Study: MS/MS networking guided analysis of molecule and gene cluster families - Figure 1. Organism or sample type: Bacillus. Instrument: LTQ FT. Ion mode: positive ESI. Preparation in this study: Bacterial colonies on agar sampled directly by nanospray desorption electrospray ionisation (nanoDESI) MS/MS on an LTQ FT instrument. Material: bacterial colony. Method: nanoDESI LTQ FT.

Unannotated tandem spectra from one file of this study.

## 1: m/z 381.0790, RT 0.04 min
(372.0977 100), (371.0183 91), (363.2342 76), (362.3269 74), (372.9547 73), (334.0364 55), (159.0304 52), (296.0930 45), (307.0527 37), (296.9458 33), (226.1147 25), (242.0632 20), (322.8362 19), (337.2485 19), (264.0284 18), (331.2473 17), (335.1573 16), (324.2576 16), (263.0129 16), (321.2289 15), (336.1421 15), (253.0474 14)

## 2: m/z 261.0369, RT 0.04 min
(129.1495 100), (242.2739 96), (243.2384 49), (251.1500 36), (192.0065 34), (244.2223 28), (251.8980 23), (84.0700 16), (86.1143 11), (193.0158 8), (252.8877 8), (217.2048 7), (218.2692 6), (234.8103 6), (224.2352 5), (101.1254 5), (136.1094 5), (220.1561 4), (238.1253 4), (173.1068 4), (125.0481 4), (185.2073 4)

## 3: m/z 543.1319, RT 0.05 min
(525.4092 100), (534.6887 80), (524.4594 79), (526.4537 56), (533.1758 50), (459.1892 32), (426.3237 32), (497.2002 31), (381.2164 27), (498.3666 25), (493.2170 22), (527.5167 22), (496.0551 22), (512.3730 21), (425.3655 21), (523.6229 20), (485.0373 20), (475.3190 19), (483.1399 19), (412.3859 18), (363.1391 18), (470.1903 17)

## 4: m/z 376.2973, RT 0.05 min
(358.3170 100), (357.2862 90), (264.1696 51), (285.3129 45), (369.3760 38), (129.1571 30), (291.9990 29), (264.8746 27), (260.1941 26), (359.2353 24), (353.3000 19), (345.1533 18), (329.1059 18), (205.2115 16), (340.4219 16), (130.0662 15), (342.7064 15), (256.0688 15), (247.2120 14), (290.8630 14), (360.8142 14), (313.1822 14)

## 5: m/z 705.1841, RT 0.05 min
(687.3008 100), (582.0538 87), (686.3446 74), (688.3351 57), (685.3485 57), (660.2786 46), (695.1519 43), (658.4446 43), (659.2375 40), (543.2937 40), (644.2756 38), (645.2345 33), (694.4163 31), (696.1322 29), (619.8383 25), (588.4301 25), (637.2472 24), (620.8448 23), (577.3547 21), (614.6744 21), (573.2239 20), (689.3362 20)

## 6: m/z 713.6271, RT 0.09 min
(695.4363 100), (694.4353 98), (703.0343 47), (696.2761 42), (668.1179 34), (597.3306 28), (669.3057 27), (697.2535 24), (550.0561 24), (652.2308 24), (551.2486 23), (599.2720 22), (704.2054 22), (666.9941 20), (584.3391 20), (653.1522 19), (593.1896 19), (670.4658 18), (527.3310 18), (583.3959 16), (654.0786 16), (581.6094 16)

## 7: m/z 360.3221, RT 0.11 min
(341.3955 100), (342.3285 69), (325.2361 62), (343.2371 60), (351.8240 55), (353.2426 39), (129.1733 39), (354.4209 37), (208.0278 35), (228.2845 34), (266.8462 32), (229.1413 29), (213.2066 29), (227.2870 28), (324.2303 25), (314.1830 22), (275.7822 22), (284.9647 21), (263.1442 20), (147.1528 19), (315.3416 18), (270.0648 18)

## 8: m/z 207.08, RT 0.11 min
(122.1115 100), (123.0087 31), (189.1820 31), (105.0713 24), (190.1928 4), (187.9733 4), (166.1707 4), (197.2173 3)

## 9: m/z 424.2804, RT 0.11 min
(237.1657 100), (405.3020 42), (266.1663 39), (406.3093 37), (414.2308 35), (415.0691 34), (377.3567 31), (265.2794 25), (366.7008 21), (246.2892 20), (415.8944 19), (378.3176 19), (407.2452 18), (310.1919 17), (379.3155 13), (411.7275 10), (363.2437 10), (365.3412 9), (339.2701 9), (387.2028 8), (388.2720 8), (394.0443 7)

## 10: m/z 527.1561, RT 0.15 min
(365.1858 100), (347.1731 89), (467.2001 52), (509.2563 29), (366.1415 13), (468.1663 11), (348.2533 10), (510.1849 7), (305.1577 6), (517.1438 5), (407.2284 5), (508.3807 5), (185.0964 4), (442.8519 3), (203.1334 3), (518.1462 3), (515.2009 3)

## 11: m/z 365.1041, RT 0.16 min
(203.1935 100), (305.1343 91), (347.1605 86), (306.1404 12), (355.0725 12), (348.1619 12), (355.9672 10), (346.0417 9), (357.0191 8), (185.1671 8), (204.1667 7), (247.2760 5), (275.2106 5), (352.7408 5), (245.2194 4), (358.1379 4), (318.2265 4), (317.2379 4), (335.2658 3), (343.6669 3), (322.3350 3), (307.3617 3)

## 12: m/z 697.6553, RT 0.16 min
(679.2761 100), (678.2080 68), (527.1536 61), (680.3416 41), (687.2187 36), (613.0538 30), (445.0938 23), (651.0310 23), (543.2250 21), (528.2319 19), (653.5575 19), (568.3349 18), (223.0580 18), (637.3190 18), (636.1804 17), (581.3646 17), (652.2318 17), (550.3168 17), (649.9488 17), (687.9573 17), (611.9249 16), (565.2946 15)

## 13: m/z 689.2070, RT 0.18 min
(527.2786 100), (509.1960 76), (629.2665 58), (347.1836 35), (365.2014 26), (528.2587 18), (671.2543 17), (630.2509 14), (510.2489 14), (670.3481 6), (467.2527 6), (672.3228 5), (569.3105 5), (644.3772 5), (348.2489 4), (645.3644 3), (566.1158 3), (366.3169 3), (643.0840 2), (599.3292 2)

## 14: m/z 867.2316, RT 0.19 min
(807.2013 100), (705.1967 66), (808.3597 46), (849.4260 45), (847.4324 42), (848.3534 40), (850.3953 36), (824.5651 23), (687.1952 21), (821.3865 16), (706.3613 16), (747.1366 14), (543.2795 13), (832.4607 12), (865.7161 11), (702.5051 11), (823.4330 10), (856.5187 10), (840.7377 10), (791.2009 10), (767.0815 10), (857.2598 10)

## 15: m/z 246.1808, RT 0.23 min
(229.1399 100), (146.1685 44), (129.1459 20), (228.1575 11), (112.0907 11), (189.2087 10), (230.1933 8), (211.1763 3)

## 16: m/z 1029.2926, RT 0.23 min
(969.2632 100), (867.3267 35), (970.4099 23), (705.3060 18), (849.2615 11), (1011.3268 8), (1010.5569 7), (909.4236 7), (868.4590 5), (948.1740 3), (687.2231 3), (1012.4763 3), (543.2683 3), (910.4316 2), (876.0475 2), (1006.0149 2), (748.2197 2), (998.3905 2), (939.4716 2)

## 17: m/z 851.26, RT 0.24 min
(689.2346 100), (791.3080 87), (527.2052 65), (509.2261 58), (671.3083 50), (792.3262 28), (690.2851 28), (833.3695 19), (347.1484 19), (672.2463 16), (528.2280 15), (731.2448 13), (510.2997 11), (629.2124 9), (834.3445 9), (365.2925 8), (832.4067 8), (467.2391 7), (732.3455 4), (789.9467 4), (761.1621 3), (831.4733 3)

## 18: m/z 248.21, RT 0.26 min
(118.1134 100), (131.1613 53), (230.1711 43), (147.1881 10), (229.1950 7), (231.1647 5), (129.1237 4), (190.2257 3), (113.1037 3), (173.1821 3), (189.1418 2), (112.0371 2)

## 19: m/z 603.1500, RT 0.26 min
(584.3792 100), (585.3659 80), (593.0754 50), (586.2853 37), (593.8961 29), (471.2888 29), (558.3364 27), (474.4129 26), (488.4924 20), (456.2870 19), (543.1449 19), (489.3501 18), (572.4369 18), (487.7538 17), (540.3793 17), (556.2275 17), (567.4752 16), (541.8348 15), (455.2350 15), (473.3917 14), (470.3214 14), (559.3032 13)

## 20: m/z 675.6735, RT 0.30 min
(338.4088 100), (657.3936 20), (656.2964 19), (658.3254 14), (629.0468 14), (665.3336 10), (630.3020 10), (659.3862 9), (631.3680 7), (666.1827 7), (423.2493 7), (591.0454 6), (632.4904 6), (616.5024 6), (614.4272 5), (646.6825 5), (546.3448 5), (609.6449 4), (528.3182 4), (638.7707 4), (615.2234 4), (667.2231 4)

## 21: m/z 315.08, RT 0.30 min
(297.2272 100), (298.2195 86), (296.2392 64), (259.0937 57), (307.3785 27), (285.1525 25), (251.2759 25), (254.1420 24), (269.1847 24), (129.0721 23), (257.1675 21), (271.2520 21), (242.8922 21), (229.2658 21), (199.2571 20), (270.2113 20), (226.1111 19), (257.8944 19), (283.9904 16), (256.3168 16), (268.2724 16), (277.3334 15)

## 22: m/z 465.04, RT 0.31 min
(455.5349 100), (447.2546 66), (446.2301 48), (419.0284 39), (456.4140 31), (448.2039 29), (353.1761 24), (354.0021 20), (434.9404 18), (303.2510 17), (336.3790 16), (374.1669 15), (381.0427 13), (451.9898 13), (453.0641 13), (420.1318 12), (418.0296 12), (362.4062 12), (437.4569 12), (406.3372 12), (333.1367 11), (442.8366 11)

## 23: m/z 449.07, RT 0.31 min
(402.9469 100), (223.0325 54), (381.1182 53), (431.2632 28), (439.1385 28), (226.1359 28), (440.1225 25), (430.1887 21), (365.1505 17), (432.2491 15), (420.2944 9), (441.1028 9), (329.1672 8), (404.3888 8), (388.4329 7), (389.2542 7), (433.1513 7), (227.1242 6), (405.1916 6), (359.0133 6), (364.0402 6), (380.3721 6)

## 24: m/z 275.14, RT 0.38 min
(257.2551 100), (190.9282 72), (256.2878 61), (258.1740 44), (207.0667 44), (175.2091 37), (129.1209 31), (259.2715 26), (229.1211 21), (123.0381 19), (157.0916 15), (206.2545 13), (251.0294 12), (204.2451 11), (158.1850 11), (215.1481 11), (84.0674 11), (254.2185 10), (228.1133 10), (156.0924 10), (259.9791 9), (202.1829 9)

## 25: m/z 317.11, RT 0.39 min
(308.3658 100), (299.1545 68), (298.2245 56), (271.1489 49), (300.0219 49), (129.0811 47), (272.1778 35), (290.9279 27), (277.9167 26), (266.7070 26), (130.1432 22), (257.0090 21), (288.6913 19), (227.1939 17), (301.2990 17), (239.1323 17), (186.1621 15), (309.3679 15), (294.9833 13), (185.1042 12), (286.7457 12), (296.0178 12)

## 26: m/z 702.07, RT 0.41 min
(683.4344 100), (682.4716 70), (684.4927 44), (657.4006 31), (656.4619 28), (691.7114 27), (572.3510 24), (658.4099 20), (573.3746 20), (685.3917 19), (585.2687 16), (570.3715 14), (666.4714 14), (586.3396 14), (641.3829 13), (580.0316 13), (672.2761 13), (554.3360 13), (611.5710 13), (569.2673 12), (671.4446 11), (659.4532 11)

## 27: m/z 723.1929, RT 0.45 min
(705.4518 100), (704.4827 88), (706.4757 43), (678.3458 42), (692.4246 32), (679.2900 31), (595.3401 30), (713.1793 28), (714.1161 26), (591.1550 23), (637.8864 23), (676.2410 20), (594.2891 20), (703.7522 20), (576.3003 20), (663.4725 18), (631.8765 17), (662.2690 15), (593.2863 15), (519.1084 15), (681.2627 14), (639.0951 14)

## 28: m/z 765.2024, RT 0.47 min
(746.3395 100), (747.4410 93), (755.1759 34), (720.3601 29), (748.4928 23), (704.0449 19), (636.3378 17), (633.1748 16), (719.3766 15), (735.3352 14), (602.4276 13), (718.1847 12), (650.2393 12), (734.2014 12), (635.5077 12), (678.1132 11), (647.3043 11), (618.2877 11), (737.6511 10), (692.2665 10), (645.0634 10), (756.1562 10)

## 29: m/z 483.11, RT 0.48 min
(464.3091 100), (465.2813 85), (473.1780 73), (473.9182 23), (438.2121 22), (369.2241 21), (354.3303 20), (422.2273 20), (351.3301 18), (466.2647 18), (436.3513 18), (423.1809 16), (452.1131 15), (352.3489 14), (447.5163 14), (333.2417 13), (268.2852 13), (459.7240 11), (345.3547 10), (453.0834 9), (393.2789 9), (437.4497 9)

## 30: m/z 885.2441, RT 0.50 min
(867.4191 100), (866.2640 56), (868.3954 49), (865.2429 33), (853.9375 32), (824.2417 28), (837.0205 28), (712.5170 27), (551.5856 26), (839.4072 25), (840.3231 23), (849.4564 23), (797.4883 21), (842.4617 21), (770.5350 21), (798.3748 20), (755.4086 19), (838.2776 19), (841.3746 18), (825.0560 18), (453.2559 18), (711.3893 17)

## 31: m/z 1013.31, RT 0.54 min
(953.2667 100), (851.3324 85), (689.3056 54), (833.2955 47), (671.2369 43), (509.2595 32), (527.2864 23), (954.3358 15), (852.3301 10), (995.3323 10), (893.3337 10), (791.1992 9), (347.1762 7), (629.2526 5), (994.6464 4), (834.2517 4), (923.2180 4), (690.2296 4), (365.2049 3), (672.2451 3), (996.1410 3), (528.1769 3)

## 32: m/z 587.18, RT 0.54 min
(569.2964 100), (568.2577 84), (578.0626 55), (570.4125 54), (577.1354 39), (542.2990 22), (458.3583 22), (527.2462 20), (526.2048 20), (455.3279 19), (456.2490 17), (574.5702 17), (540.3325 16), (544.5060 15), (543.2981 15), (471.3878 14), (472.3745 14), (556.3470 13), (422.3954 13), (454.5255 13), (550.7031 13), (552.3713 13)

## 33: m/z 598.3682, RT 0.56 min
(426.1815 100), (579.3483 96), (580.3083 94), (588.4376 47), (589.1241 45), (516.4858 45), (345.2687 44), (507.2286 38), (581.3804 34), (469.2903 32), (553.1997 31), (567.2944 29), (435.3107 26), (587.8367 22), (482.4445 20), (470.3389 18), (575.5273 18), (354.2976 17), (484.3422 16), (552.1895 16), (466.2487 16), (554.2616 15)

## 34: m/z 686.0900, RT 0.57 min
(668.4984 100), (667.4742 96), (666.6135 79), (676.2252 37), (564.0867 36), (642.3103 36), (669.4302 35), (641.3063 32), (515.3425 27), (677.2386 27), (570.4536 26), (434.1299 23), (638.9658 21), (569.3736 20), (571.4984 20), (643.4294 19), (554.4191 18), (640.0646 18), (625.3361 17), (539.4169 17), (553.4353 17), (558.2277 17)

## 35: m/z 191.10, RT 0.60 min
(123.0456 100), (173.1942 74), (182.0268 38), (172.1745 23), (130.1694 21), (150.0792 19), (174.1051 12), (178.9039 10), (129.1295 9), (176.2121 7), (161.1400 6), (147.0808 6), (164.0502 6), (162.9835 4), (146.1172 4), (132.1551 4), (168.0160 4), (145.1028 3), (182.8924 3), (149.0889 3), (147.9989 3), (155.1510 3)

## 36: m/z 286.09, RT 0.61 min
(268.1441 100), (267.1998 67), (269.1644 53), (277.1990 45), (257.0539 36), (279.2901 33), (239.0537 32), (240.1721 25), (251.2398 25), (270.3055 24), (226.1099 22), (166.0922 18), (227.1432 17), (185.1927 16), (208.2531 16), (211.2458 15), (255.2779 15), (264.7505 14), (241.2824 14), (228.9085 14), (244.1610 13), (277.8607 13)

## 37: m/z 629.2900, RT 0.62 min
(611.2899 100), (610.3609 96), (619.3051 93), (612.2766 55), (620.1763 37), (513.3734 33), (570.6008 27), (516.4455 26), (613.4644 22), (474.4895 21), (593.3398 21), (544.2462 20), (569.3538 20), (584.2639 20), (582.1122 19), (482.4708 18), (501.4012 18), (467.2244 18), (585.2502 16), (515.4131 16), (497.2343 16), (346.2220 15)

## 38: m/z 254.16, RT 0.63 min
(195.1124 100), (194.1646 67), (237.1644 35), (244.9360 6), (220.2094 4), (212.1710 4), (245.7498 4), (244.0443 3), (235.1617 3), (196.1078 3), (213.0672 3), (248.1926 2), (166.1938 2), (238.0258 2), (207.0284 2)

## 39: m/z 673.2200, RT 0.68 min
(655.4570 100), (654.5539 97), (663.2438 68), (656.4387 55), (629.4414 45), (628.4662 35), (664.2338 34), (510.3182 28), (557.2671 25), (653.7213 23), (657.4418 22), (509.4796 22), (544.2858 21), (526.3268 19), (630.4786 19), (559.1483 17), (511.2227 17), (612.4691 17), (540.6142 17), (545.4399 16), (527.3615 16), (516.2433 15)

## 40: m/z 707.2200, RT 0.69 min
(365.2209 100), (688.3744 30), (689.3232 23), (690.3289 22), (697.6293 16), (696.6425 10), (687.5449 10), (662.3247 9), (661.1561 9), (691.2534 7), (647.1830 7), (671.3322 7), (660.1133 6), (685.6104 6), (577.4692 6), (591.0886 6), (586.5333 6), (526.4980 5), (684.7460 5), (534.5205 5), (575.3637 5), (576.4147 5)

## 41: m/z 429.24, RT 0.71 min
(411.2733 100), (420.1585 86), (419.2410 73), (410.1961 66), (348.3986 65), (203.1456 61), (412.3641 45), (421.1062 45), (345.3858 28), (383.1865 26), (229.2237 25), (314.3038 18), (363.3168 18), (416.7819 18), (368.1400 18), (372.2382 18), (385.2866 17), (369.1476 17), (384.1833 17), (215.2635 16), (378.7407 15), (244.2693 15)

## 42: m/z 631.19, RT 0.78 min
(613.3842 100), (612.4114 97), (621.1714 58), (588.3575 52), (622.1914 48), (614.3049 47), (502.3308 29), (587.2053 23), (517.4045 22), (499.3368 21), (484.3338 20), (572.6124 20), (579.2946 20), (515.4234 19), (513.3179 18), (571.1418 16), (586.1387 16), (573.4081 14), (518.5253 14), (623.0791 14), (500.3952 14), (584.9103 13)

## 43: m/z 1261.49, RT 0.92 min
(727.3088 100), (1071.4078 97), (985.3616 90), (813.3154 85), (899.3726 82), (1157.3762 76), (1175.4297 73), (917.4357 73), (1003.4689 64), (745.4517 64), (1089.4397 62), (641.3635 56), (831.4392 54), (555.2957 39), (659.3929 29), (469.2820 24), (573.3506 23), (1243.6821 17), (1141.3196 11), (1174.6154 11), (1158.3806 9), (1242.6200 8)

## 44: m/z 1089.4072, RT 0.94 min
(1003.2458 100), (745.2333 80), (899.4463 79), (727.4849 79), (813.2771 73), (985.4175 72), (831.4127 58), (917.2891 51), (641.3905 43), (469.2757 41), (659.2615 41), (555.3206 34), (1070.4210 28), (918.2059 22), (1067.1569 21), (1072.3718 19), (573.2570 19), (1071.6594 18), (988.8440 16), (1078.3472 16), (852.6177 16), (765.5294 16)

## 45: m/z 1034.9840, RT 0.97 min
(1016.4764 100), (1017.4591 78), (1015.5050 47), (974.7885 46), (989.6859 44), (1018.6071 36), (872.4648 35), (991.5815 29), (999.4492 21), (990.5802 21), (1013.0736 18), (1002.6215 16), (905.4851 15), (753.6766 15), (960.0791 15), (855.8605 15), (711.1034 15), (973.9026 15), (920.6453 13), (887.5896 13), (950.4443 13), (929.8597 12)

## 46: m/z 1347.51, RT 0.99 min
(1243.3997 100), (1071.3210 92), (813.3835 89), (1261.4852 86), (1175.4661 77), (985.3629 76), (727.3430 75), (899.3378 74), (1157.5198 66), (1089.3861 57), (1003.6010 56), (917.3918 50), (641.3940 48), (555.4164 44), (745.4014 43), (831.3195 42), (469.3748 22), (659.3756 18), (573.3016 13), (1328.4124 11), (1156.8788 9), (1307.0649 8)

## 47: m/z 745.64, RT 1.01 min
(728.3995 100), (727.4633 97), (641.3475 84), (555.2632 82), (469.3222 79), (487.3865 67), (659.3907 67), (573.3488 65), (726.5438 64), (401.1622 33), (729.4725 33), (736.5337 31), (701.4204 27), (383.2007 27), (470.2435 26), (702.5961 26), (700.3711 26), (735.6439 24), (660.3367 21), (642.3114 21), (617.3917 20), (574.3066 20)

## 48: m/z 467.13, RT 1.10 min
(457.1519 100), (448.2664 63), (458.0813 42), (449.2609 41), (338.2065 20), (422.1916 17), (407.3461 17), (285.2540 16), (436.3599 16), (406.2507 14), (408.4778 12), (450.2251 12), (443.8359 12), (460.1980 12), (402.2803 12), (363.9490 11), (421.0269 10), (303.3339 10), (335.2249 10), (423.2517 10), (409.6513 10), (304.3357 10)

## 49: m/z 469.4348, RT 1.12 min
(451.3090 100), (460.1213 56), (450.5299 55), (452.2896 46), (461.0419 41), (459.2859 30), (424.3417 21), (456.8696 17), (409.1182 16), (425.3878 16), (340.2629 13), (363.2883 12), (349.1985 12), (355.3649 12), (457.7281 11), (462.1420 11), (423.0534 11), (410.2299 10), (405.3096 10), (341.1821 9), (404.1617 9), (455.8830 9)

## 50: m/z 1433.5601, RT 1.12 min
(985.3824 100), (1071.4020 95), (1157.4297 93), (899.4128 89), (727.3446 80), (1347.4208 77), (1175.4207 76), (1329.4325 76), (813.3710 71), (1243.4248 70), (917.3521 69), (1089.3866 66), (641.3267 63), (1003.3671 62), (1261.4445 55), (555.2101 48), (831.3707 44), (745.3657 37), (1244.4432 36), (1330.4215 31), (900.4437 24), (1072.5074 24)

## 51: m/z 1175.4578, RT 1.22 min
(1115.3817 100), (1013.3870 70), (851.3561 53), (995.3229 41), (833.2749 39), (1116.3353 36), (689.3058 30), (671.2661 27), (1014.4513 25), (852.4113 18), (509.2185 17), (727.3381 14), (917.3387 13), (985.3961 13), (813.3244 13), (1071.3033 13), (899.3860 13), (641.2742 13), (996.4510 13), (1055.3715 12), (1003.3489 12), (1089.3882 12)

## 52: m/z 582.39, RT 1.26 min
(564.3521 100), (563.3500 82), (572.6974 67), (538.3531 66), (565.3922 60), (573.5771 50), (522.5179 20), (450.2370 19), (451.2868 18), (444.2419 16), (435.2877 16), (537.3379 16), (468.2478 15), (453.2994 15), (454.3177 15), (466.2523 14), (553.3636 14), (560.3825 14), (467.2412 13), (546.4108 12), (539.4576 12), (524.6079 12)

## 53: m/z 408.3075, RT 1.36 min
(250.2124 100), (362.4080 96), (266.2030 79), (221.1914 58), (361.4395 48), (249.2390 33), (379.0894 18), (220.1975 17), (389.2566 16), (390.2344 15), (294.1976 13), (347.1928 12), (391.2411 12), (399.2337 11), (363.2565 10), (349.2249 8), (380.2351 6), (334.2250 6), (267.2563 5), (348.1303 5), (341.1306 5), (372.3415 4)

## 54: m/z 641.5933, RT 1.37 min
(595.2242 100), (622.6023 65), (623.5308 65), (572.8949 52), (596.2085 47), (624.6109 46), (360.4412 40), (528.4162 35), (631.7758 32), (632.6685 31), (504.8913 30), (594.4322 28), (303.1971 25), (573.8344 23), (610.0215 23), (302.2391 22), (535.0684 21), (597.2290 21), (550.3861 20), (588.2800 19), (612.5390 19), (605.4821 18)

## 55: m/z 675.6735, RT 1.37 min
(339.4103 100), (338.3851 90), (535.4840 11), (515.3965 6), (321.3916 6), (596.3303 5), (340.4040 5), (536.5113 5), (625.5214 4), (539.3920 4), (434.3371 4), (506.3597 3), (353.3862 3), (453.2431 3), (582.5089 3), (659.4158 2), (507.5230 2), (634.1638 2)

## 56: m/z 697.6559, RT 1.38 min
(361.3987 100), (655.3674 100), (681.3834 60), (657.4265 56), (653.0878 39), (631.1003 38), (680.3647 36), (562.9786 36), (652.2162 35), (656.4495 34), (630.1162 30), (654.0685 29), (675.6223 23), (562.0500 19), (676.3776 15), (221.1603 14), (608.5016 14), (557.4470 14), (631.9738 14), (682.5426 13), (559.5483 13), (633.1393 12)

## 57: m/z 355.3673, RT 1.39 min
(337.1641 100), (287.0529 49), (336.2876 41), (319.3194 34), (267.1036 30), (309.1685 23), (219.1408 23), (288.1441 21), (345.2917 19), (327.1721 18), (346.0268 17), (311.1073 15), (352.3424 14), (173.0964 11), (318.1490 11), (221.1146 10), (264.1483 10), (346.9970 10), (226.1776 9), (272.2543 9), (283.2000 9), (268.1229 8)

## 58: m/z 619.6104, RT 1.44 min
(551.0969 100), (573.1020 58), (601.1295 50), (602.2102 34), (600.3630 33), (572.3947 33), (483.0612 29), (552.0782 24), (574.1508 23), (609.9525 19), (559.2625 16), (482.3677 15), (550.3452 14), (596.1652 14), (282.1893 14), (568.8728 12), (590.6741 11), (362.4315 10), (570.7097 10), (499.5065 9), (610.6766 9), (584.8745 9)

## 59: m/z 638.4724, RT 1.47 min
(619.3281 100), (620.8087 92), (620.0253 60), (591.9863 59), (570.9348 54), (570.0129 45), (569.2245 38), (591.0567 38), (593.1913 34), (628.1860 34), (628.9314 34), (614.6936 33), (608.5101 31), (595.4418 23), (615.7438 23), (568.5881 21), (609.4089 20), (491.5549 18), (604.1740 18), (625.7714 17), (577.7726 16), (579.8052 16)

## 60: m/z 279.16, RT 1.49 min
(204.9183 100), (149.1704 45), (261.1243 11), (204.2444 11), (233.2308 6), (223.1390 6), (210.9861 5), (260.2471 4), (235.2464 3), (243.1099 3), (164.8664 3), (264.7623 3), (232.1974 2), (210.0001 2)
